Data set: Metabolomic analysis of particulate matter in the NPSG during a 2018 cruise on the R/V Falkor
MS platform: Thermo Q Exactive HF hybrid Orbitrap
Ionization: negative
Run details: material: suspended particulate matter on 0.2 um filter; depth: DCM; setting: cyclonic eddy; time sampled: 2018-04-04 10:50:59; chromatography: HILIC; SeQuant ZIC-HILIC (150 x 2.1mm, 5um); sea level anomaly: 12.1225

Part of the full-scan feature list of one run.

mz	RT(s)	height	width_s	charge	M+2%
122.035	5	6.6e5	10	-	-
97.040	5	3.8e5	7	-	-
74.024	5	3.5e5	9	-	-
96.008	5	2.9e5	57	-	-
99.019	5	2.8e5	9	-	-
96.969	5	2.7e5	7	-	-
137.035	5	2.2e5	14	-	-
131.035	8	6.2e5	11	-	-
537.833	8	6.0e5	5	-	-
609.792	8	4.9e5	4	-	-
686.779	8	4.4e5	4	-	-
508.836	8	4.2e5	5	-	-
157.051	8	4.1e5	11	-	-
454.352	8	4.1e5	7	-	-
548.822	8	3.6e5	6	-	-
458.827	8	3.4e5	5	-	-
610.824	8	3.2e5	5	-	-
383.890	8	3.0e5	7	-	-
315.402	8	2.8e5	5	-	-
182.931	8	2.6e5	8	-	-
99.005	8	2.5e5	8	-	-
163.963	8	6.2e5	9	-	-
305.920	8	6.1e5	7	-	-
568.834	8	5.9e5	6	-	-
449.862	8	4.7e5	6	-	-
264.899	8	4.4e5	7	-	-
150.066	8	4.2e5	9	-	-
411.884	8	4.0e5	4	-	-
462.869	8	3.8e5	6	-	-
473.860	8	3.8e5	4	-	-
134.894	8	3.7e5	6	-	-
500.824	8	3.6e5	6	-	-
121.028	8	3.4e5	4	-	-
224.906	8	3.3e5	6	-	-
489.854	8	3.3e5	7	-	-
370.864	8	3.2e5	6	-	-
652.818	8	3.1e5	6	-	-
134.972	8	3.0e5	12	-	-
211.953	8	2.9e5	6	-	-
420.865	8	2.9e5	6	-	-
75.008	8	2.8e5	23	-	-
72.008	8	2.8e5	67	-	-
114.019	8	1.9e5	23	-	-
61.017	9	7.2e5	7	-	-
303.903	9	5.3e5	8	-	-
68.013	9	5.2e5	6	-	-
356.885	9	4.7e5	7	-	-
158.934	9	4.7e5	4	-	-
121.051	9	4.6e5	11	-	-
345.913	9	4.0e5	6	-	-
118.941	9	4.0e5	13	-	-
124.001	9	3.4e5	30	-	-
462.850	9	3.1e5	6	-	-
436.835	9	2.7e5	6	-	-
227.464	9	2.6e5	18	-	-
147.067	9	2.5e5	11	-	-
515.832	9	2.2e5	6	-	-
542.800	9	1.6e5	8	-	-
409.868	10	5.1e5	7	-	-
185.975	10	3.6e5	6	-	-
250.921	10	3.3e5	6	-	-
385.866	10	3.0e5	5	-	-
283.907	10	2.7e5	15	-	-
568.813	10	1.3e5	7	-	-
133.051	11	3.6e5	9	-	-
186.078	11	2.7e5	7	-	-
378.874	11	2.4e5	15	-	-
336.889	12	4.5e5	12	-	-
117.018	12	3.6e5	18	-	-
418.867	12	3.3e5	22	-	-
524.831	12	1.3e5	15	-	-
442.852	13	1.7e5	5	-	-
204.971	13	9.2e4	9	-	-
246.930	14	6.1e5	48	-	-
364.874	14	1.7e5	8	-	-
222.915	14	1.4e5	43	-	-
305.125	14	1.3e5	26	-	-
352.895	15	2.1e5	25	-	-
181.958	15	1.3e5	24	-	-
117.055	15	1.1e5	8	-	-
214.070	16	6.1e5	34	-	-
158.008	16	1.6e5	10	-	-
60.977	16	1.0e5	8	-	-
100.039	17	1.8e5	24	-	-
87.044	18	5.2e5	321	-	-
312.902	18	3.8e5	28	-	-
60.957	18	1.9e5	9	-	-
61.004	19	2.0e5	11	-	-
227.461	19	1.9e5	12	-	-
329.161	19	1.1e5	15	-	-
215.165	19	1.1e5	37	-	-
120.056	20	5.5e5	7	-	-
171.067	20	4.6e5	4	-	-
121.051	20	4.3e5	10	-	-
118.040	20	3.0e5	4	-	-
198.078	20	1.9e5	8	-	-
60.974	20	1.5e5	11	-	-
180.958	20	6.9e5	52	-	-
286.923	20	1.9e5	31	-	-
336.328	20	1.4e5	17	-	-
125.060	20	1.4e5	11	-	-
363.167	20	1.2e5	5	-	-
389.182	20	1.1e5	8	-	-
328.879	21	1.2e5	7	-	-
375.203	21	1.1e5	9	-	-
247.119	22	1.4e5	6	-	-
325.185	22	1.2e5	11	-	-
74.024	23	1.3e5	6	-	-
113.023	25	1.2e5	21	-	-
96.969	25	1.2e5	18	-	-
405.213	26	1.3e5	7	-	-
442.853	26	1.2e5	8	-	-
60.870	27	4.8e5	22	-	-
227.456	27	1.8e5	17	-	-
115.003	27	1.2e5	6	-	-
182.955	28	1.4e5	37	-	-
195.905	28	1.1e5	17	-	-
89.023	28	9.4e4	9	-	-
345.156	29	1.2e5	16	-	-
235.082	29	1.1e5	14	-	-
137.035	29	9.5e4	11	-	-
263.114	29	9.5e4	17	-	-
142.962	30	1.2e5	7	-	-
471.943	31	2.1e5	22	-	-
60.974	31	2.0e5	12	-	-
245.140	31	1.4e5	17	-	-
73.028	31	4.1e5	289	-	-
60.980	31	2.3e5	5	-	-
262.908	31	1.1e5	23	-	-
290.133	31	1.0e5	15	-	-
140.965	32	5.9e5	100	-	-
165.019	32	1.3e5	25	-	-
287.114	32	1.2e5	20	-	-
231.124	32	1.1e5	9	-	-
123.970	32	1.0e5	7	-	-
495.836	32	1.0e5	12	-	-
76.990	33	1.2e5	10	-	-
60.976	34	1.8e5	11	-	-
83.049	34	1.5e5	45	-	-
301.166	34	1.1e5	12	-	-
60.870	35	4.7e5	12	-	-
68.013	35	4.2e5	12	-	-
130.040	35	4.0e5	19	-	-
150.066	35	4.0e5	7	-	-
60.957	35	2.7e5	26	-	-
114.019	35	2.6e5	14	-	-
93.008	35	2.2e5	16	-	-
162.067	35	2.1e5	26	-	-
138.066	35	2.1e5	13	-	-
108.019	35	2.0e5	9	-	-
134.071	35	2.0e5	8	-	-
96.056	35	1.8e5	21	-	-
149.046	35	1.3e5	7	-	-
199.097	35	1.2e5	27	-	-
243.087	35	1.1e5	11	-	-
299.114	37	1.3e5	6	-	-
150.055	37	1.0e5	9	-	-
169.050	37	9.8e4	8	-	-
185.118	38	1.3e5	8	-	-
82.029	40	5.6e5	13	-	-
119.034	40	1.3e5	68	-	-
141.965	40	1.1e5	31	-	-
389.182	40	1.1e5	19	-	-
227.451	41	2.0e5	16	-	-
345.156	41	1.6e5	23	-	-
71.013	41	1.4e5	15	-	-
257.939	42	4.8e5	11	-	-
61.008	42	1.9e5	5	-	-
60.979	42	1.6e5	14	-	-
195.905	42	1.3e5	12	-	-
61.027	43	2.7e5	38	-	-
257.140	43	1.5e5	48	-	-
303.903	43	1.3e5	15	-	-
325.185	43	1.1e5	7	-	-
263.114	43	1.0e5	7	-	-
74.024	44	1.9e5	11	-	-
409.867	44	1.5e5	7	-	-
122.060	44	1.4e5	8	-	-
349.188	44	1.0e5	6	-	-
290.133	44	9.2e4	14	-	-
60.870	45	5.9e5	15	-	-
61.036	45	1.7e5	5	-	-
135.970	47	4.5e5	49	-	-
331.140	47	1.1e5	29	-	-
139.075	47	9.8e4	16	-	-
329.161	47	9.7e4	7	-	-
227.448	48	1.8e5	24	-	-
356.885	48	1.6e5	15	-	-
250.921	48	1.3e5	9	-	-
61.017	51	3.1e5	11	-	-
191.092	51	1.7e5	19	-	-
301.166	51	1.5e5	28	-	-
127.075	51	1.1e5	9	-	-
120.056	52	7.0e5	4	-	-
148.051	52	6.6e5	6	-	-
134.035	52	6.0e5	6	-	-
171.067	52	5.9e5	7	-	-
150.067	52	5.5e5	4	-	-
157.051	52	5.2e5	5	-	-
81.045	52	4.7e5	7	-	-
